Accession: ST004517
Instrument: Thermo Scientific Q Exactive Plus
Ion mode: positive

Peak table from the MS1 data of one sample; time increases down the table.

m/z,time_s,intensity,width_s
414.7862,830,7.1e5,3
519.3284,830,5.4e5,3
97.4243,830,4.4e5,8
385.2557,831,2.6e6,3
146.9802,831,1.6e6,165
290.2686,831,9.5e5,3
363.2740,831,8.4e5,2
644.4572,831,7.3e5,4
765.4940,831,5.9e5,5
462.3340,831,5.9e5,5
129.9874,831,5.2e5,16
468.3522,832,4.2e6,5
760.5401,832,4.2e6,6
512.3782,832,3.5e6,4
556.4048,832,1.9e6,5
326.1962,832,1.8e6,2
429.2820,832,1.4e6,4
600.4308,832,1.3e6,5
285.1696,832,1.0e6,2
303.1803,832,7.1e5,2
682.4838,832,6.8e5,7
407.2999,832,4.8e5,4
723.4852,832,1.5e6,2
89.0584,832,1.3e6,5
85.1001,832,1.0e6,5
638.4574,832,9.9e5,6
89.0600,832,9.9e5,5
473.3074,832,7.7e5,5
660.4697,832,5.8e5,6
551.3936,832,5.8e5,3
732.5110,832,5.1e5,8
477.3568,833,1.3e6,4
494.3832,833,1.2e6,2
424.8181,833,1.2e6,10
499.3385,833,9.7e5,3
165.0910,833,9.0e5,2
579.4076,833,7.0e5,5
431.2762,833,6.8e5,3
550.3856,833,4.6e5,5
679.4590,834,2.1e6,3
529.3807,834,1.6e6,2
632.3997,834,1.3e6,5
545.3649,834,9.9e5,3
435.8093,834,7.7e5,5
433.3313,834,5.7e5,9
848.6284,835,3.1e6,9
394.3518,835,2.0e6,3
616.4435,835,9.3e5,6
507.3679,835,3.2e6,3
635.4327,835,3.2e6,3
686.4672,835,1.8e6,5
613.4511,835,1.5e6,3
594.4309,835,1.1e6,8
165.1119,835,1.1e6,2
425.3184,835,6.3e5,4
431.3514,835,6.1e5,3
569.4248,836,2.6e6,3
501.3387,836,1.6e6,5
655.4578,836,1.5e6,3
350.3259,836,1.1e6,4
349.2727,836,5.4e5,5
485.3549,837,3.3e6,3
247.2417,837,3.0e6,3
544.3468,837,2.0e6,3
227.2003,837,1.3e6,3
467.3122,837,1.3e6,3
199.1689,837,1.3e6,3
213.1845,837,1.2e6,3
185.1533,837,9.0e5,3
427.3197,837,8.8e5,3
195.1740,837,8.5e5,3
181.1584,837,8.3e5,3
171.1377,837,8.2e5,3
341.2833,837,7.9e5,3
209.1896,837,6.9e5,3
149.1323,837,5.4e5,3
177.1636,837,5.2e5,3
95.0853,837,4.5e5,4
525.3986,838,3.9e6,4
457.3127,838,3.5e6,3
732.5453,838,3.0e6,7
396.2189,838,1.5e6,5
758.5241,838,9.0e5,5
500.3209,839,3.0e6,3
526.4303,839,1.5e6,3
572.4172,839,1.4e6,5
908.6477,839,1.0e6,3
457.2942,839,9.6e5,5
97.4241,839,6.9e5,5
553.7241,839,6.4e5,5
764.4785,839,5.6e5,3
832.5599,839,5.4e5,4
693.4741,839,5.2e5,5
623.4328,839,4.4e5,7
482.4039,839,2.9e6,3
556.4051,839,2.7e6,3
85.1001,839,2.1e6,4
89.0584,839,8.3e5,5
601.9226,839,5.1e5,5
583.0748,839,4.4e5,6
413.2868,840,3.4e6,3
864.6239,840,3.2e6,3
550.4043,840,2.3e6,5
394.3519,840,1.9e6,3
528.3912,840,1.8e6,6
774.5560,840,1.7e6,5
165.1119,840,1.6e6,3
443.8069,840,1.6e6,3
85.1015,840,1.5e6,4
432.8149,840,1.5e6,3
427.3567,840,1.0e6,3
720.4523,840,9.6e5,3
391.3045,840,7.1e5,3
436.3630,840,7.0e5,3
424.3626,840,6.9e5,2
804.5664,840,5.2e5,4
165.0908,840,5.0e5,4
846.6128,841,1.1e6,5
579.4073,841,7.4e5,5
346.2714,842,3.9e6,3
410.8030,842,2.4e6,3
456.2949,842,2.3e6,3
421.7938,842,2.2e6,3
676.4257,842,1.8e6,3
369.2610,842,1.7e6,3
461.2505,842,1.6e6,3
261.2424,842,1.3e6,5
649.4483,842,7.2e5,5
702.4981,842,6.0e5,6
423.8106,842,5.8e5,6
434.8014,842,4.5e5,6
110.5216,842,4.4e5,10
283.2243,842,1.8e6,3
730.4939,842,1.6e6,5
557.3945,842,6.9e5,4
432.3238,842,5.7e5,6
632.3998,843,1.8e6,4
781.5271,843,9.5e5,5
388.7898,843,9.1e5,3
228.2323,843,8.7e5,3
658.4729,843,7.8e5,5
380.2768,843,6.2e5,3
462.3348,843,5.9e5,5
86.2846,843,5.1e5,3
506.3785,844,1.3e6,9
564.2948,844,1.1e6,2
535.3811,844,6.5e5,5
320.2793,845,3.1e6,3
588.3733,845,2.7e6,4
316.2844,845,2.2e6,3
737.5009,845,2.0e6,3
614.4466,845,1.4e6,4
81.3929,845,1.3e6,3
605.4223,845,1.3e6,5
263.2368,845,1.2e6,3
440.3214,845,8.0e5,3
218.1189,845,7.5e5,3
394.2034,845,7.3e5,3
429.2820,845,6.4e5,3
715.5191,845,6.2e5,3
570.4204,846,1.4e6,5
513.3680,846,6.5e5,6
642.4772,846,6.3e5,4
818.5820,846,2.5e6,7
491.3553,846,7.9e5,5
544.3471,847,3.8e6,3
380.3003,847,3.0e6,4
693.4747,847,2.6e6,3
561.3966,847,1.7e6,5
671.4933,847,9.0e5,3
507.3676,847,8.3e5,4
539.4145,847,7.7e5,5
174.1277,847,6.7e5,74
430.2953,847,6.0e5,3
487.3236,847,4.8e5,7
182.9850,848,2.0e6,28
649.4486,849,3.9e6,4
485.3559,849,1.5e6,6
627.4670,849,1.3e6,3
484.3656,849,1.1e6,9
463.3421,850,2.7e6,4
505.2764,850,2.3e6,5
730.5301,850,1.6e6,4
200.2007,850,1.5e6,3
336.2740,850,8.2e5,5
485.2886,850,4.8e5,4
700.5710,850,4.5e5,10
583.4409,850,3.2e6,4
394.3158,850,1.6e6,4
939.5998,850,1.1e6,15
399.2713,850,1.0e6,4
628.4979,850,6.0e5,3
621.3959,850,5.9e5,3
689.4922,850,5.2e5,8
441.3289,851,3.3e6,4
482.3680,851,2.2e6,6
554.4257,851,2.1e6,5
443.2974,851,8.1e5,5
184.9854,851,6.7e5,32
443.8071,851,4.6e5,4
864.6243,851,4.4e5,4
686.5040,852,2.9e6,3
165.0907,852,2.8e6,4
438.3421,852,2.2e6,6
934.6447,852,1.8e6,13
614.4461,852,1.1e6,6
744.5092,852,9.1e5,6
463.3773,852,6.9e5,6
658.4733,852,6.4e5,8
98.5119,853,3.6e6,14
453.8394,853,2.4e6,9
584.4724,853,1.6e6,3
820.5974,853,1.6e6,4
690.4406,853,9.4e5,5
816.5654,853,7.9e5,6
577.3709,853,7.9e5,3
97.4243,853,7.5e5,10
557.3980,853,6.7e5,5
419.3163,853,5.6e5,6
667.4786,853,5.2e5,9
510.3991,854,3.3e6,4
570.4202,854,1.9e6,5
464.8304,854,1.4e6,8
470.3500,854,1.0e6,6
645.4666,854,9.6e5,9
623.4522,854,9.2e5,9
455.3333,854,4.6e5,3
540.4457,854,3.1e6,3
776.5715,854,3.0e6,4
646.4148,854,8.9e5,2
593.3323,855,2.5e6,3
906.6707,855,1.8e6,8
501.3546,855,1.3e6,3
602.3885,855,1.2e6,3
461.3619,855,8.4e5,4
940.6041,855,6.7e5,13
742.5810,855,5.4e5,9
313.2734,855,4.9e5,17
496.4200,856,3.9e6,4
526.3943,856,1.9e6,9
448.3373,856,1.3e6,6
441.3368,856,7.5e5,2
476.3730,856,6.6e5,3
702.5006,856,5.3e5,4
89.0585,856,4.8e5,9
431.3513,857,1.4e6,3
85.1001,857,1.2e6,8
693.4749,857,1.0e6,6
100.1119,857,7.8e5,86
832.5975,857,7.0e5,8
536.3887,857,6.9e5,3
122.0963,857,6.0e5,86
117.0955,857,5.8e5,3
441.3723,857,2.9e6,3
601.4391,857,1.3e6,8
834.6130,857,9.7e5,6
128.1432,857,8.9e5,60
559.3818,857,8.2e5,3
85.1016,857,7.3e5,6
417.2992,857,4.8e5,7
482.3680,858,2.9e6,4
436.3417,858,2.0e6,3
514.3760,858,1.8e6,4
441.2974,858,1.7e6,3
649.4485,858,1.4e6,5
788.5355,858,1.4e6,6
658.4730,858,1.1e6,3
438.3779,858,6.3e5,5
88.0757,858,4.6e5,51
426.3239,858,4.5e5,4
605.4223,859,2.5e6,3
461.3448,859,2.3e6,7
515.3548,859,1.6e6,4
514.3365,859,1.1e6,3
452.8313,859,7.9e5,6
142.1589,859,6.6e5,90
586.4154,859,6.1e5,5
136.0214,859,5.7e5,48
98.5119,860,2.9e6,5
408.3678,860,2.3e6,3
614.4463,860,1.8e6,4
557.4132,860,1.4e6,8
579.4259,860,1.2e6,9
129.9874,860,5.6e5,25
463.8227,860,5.3e5,8
561.3964,861,3.6e6,4
790.5871,861,2.2e6,5
228.2320,861,2.1e6,3
539.4146,861,1.0e6,4
564.4025,861,7.4e5,5
584.4724,861,5.2e5,3
904.6554,861,4.8e5,11
471.3284,861,3.8e6,3
570.4203,861,2.9e6,4
438.3419,861,1.9e6,4
495.3883,861,1.8e6,3
472.8275,861,5.9e5,5
922.6655,861,5.4e5,3
451.3624,862,3.2e6,4
593.3323,862,3.0e6,3
496.4198,862,1.1e6,4
498.3627,862,9.8e5,11
615.3141,862,6.8e5,4
542.3891,862,6.4e5,6
364.3414,862,6.3e5,3
425.3038,862,4.5e5,5
746.5611,863,3.7e6,6
878.6386,863,1.3e6,4
690.4407,863,9.1e5,2
439.8241,863,6.6e5,3
470.3116,863,6.3e5,3
475.2661,863,5.2e5,2
427.3027,864,3.2e6,3
876.6240,864,1.6e6,8
535.3992,864,1.3e6,8
450.8150,864,1.0e6,3
450.3786,864,5.8e5,3
520.3759,864,4.8e5,6
438.8159,864,4.5e5,9
646.4153,865,1.4e6,5
394.3161,865,6.8e5,3
672.4879,865,4.6e5,4
834.6136,865,2.9e6,4
426.3240,865,2.1e6,4
428.8020,865,1.1e6,3
417.8110,865,8.2e5,3
242.2478,865,7.8e5,3
383.2765,866,8.5e5,3
487.3237,866,5.4e5,3
602.3891,867,1.3e6,3
447.3297,867,5.8e5,3
513.3870,868,1.0e6,11
443.2982,868,5.9e5,2
275.2582,868,1.5e6,3
558.3633,868,1.5e6,3
297.2401,868,1.3e6,3
751.5172,868,6.3e5,4
334.2951,869,1.4e6,3
394.3162,870,1.8e6,4
613.2993,870,1.6e6,5
656.4937,870,4.9e5,5
707.4909,871,1.1e6,3
452.3577,871,6.4e5,6
590.3092,871,5.6e5,8
538.5186,872,8.9e5,17
540.4098,872,8.0e5,5
744.5458,872,6.3e5,3
672.4884,872,6.3e5,3
964.7126,872,5.8e5,10
542.3891,872,5.6e5,5
484.4721,872,4.9e5,13
663.4644,872,1.7e6,3
514.3367,872,1.3e6,3
612.4674,872,1.2e6,4
470.3503,872,9.0e5,4
846.5775,872,7.5e5,5
519.2924,872,5.9e5,3
448.3371,873,1.0e6,4
350.2899,873,5.6e5,6
144.9821,874,2.6e6,48
482.8603,874,1.3e6,10
493.8512,874,1.2e6,10
700.5196,874,9.0e5,3
628.4622,874,7.0e5,4
652.4733,874,5.9e5,10
311.1638,874,4.8e5,3
520.3760,874,4.4e5,7
619.4383,875,2.0e6,4
597.4565,875,4.5e5,4
531.2733,876,2.0e6,3
656.4935,876,1.9e6,4
576.3314,876,7.6e5,3
499.3709,876,5.6e5,5
575.4122,876,4.0e6,3
584.4360,876,1.2e6,3
553.4301,876,9.2e5,3
790.5875,876,7.7e5,4
598.4880,876,4.9e5,3
445.3671,877,9.1e5,4
481.8526,877,4.6e5,7
612.4675,878,3.7e6,3
490.3658,878,2.3e6,7
746.5614,878,1.8e6,3
509.4043,878,1.7e6,3
554.4621,878,1.0e6,3
608.4468,878,1.0e6,8
630.4598,878,7.4e5,9
492.8436,878,5.6e5,8
593.4231,878,4.7e5,5
702.5355,879,3.2e6,4
540.4099,879,2.1e6,3
723.5406,880,4.5e5,39
465.3782,880,3.9e6,3
510.4359,880,2.0e6,3
256.2634,880,1.7e6,3
527.3842,880,1.5e6,10
586.4337,880,1.1e6,10
455.3450,880,7.7e5,6
641.5094,880,6.5e5,10
564.9227,880,6.5e5,10
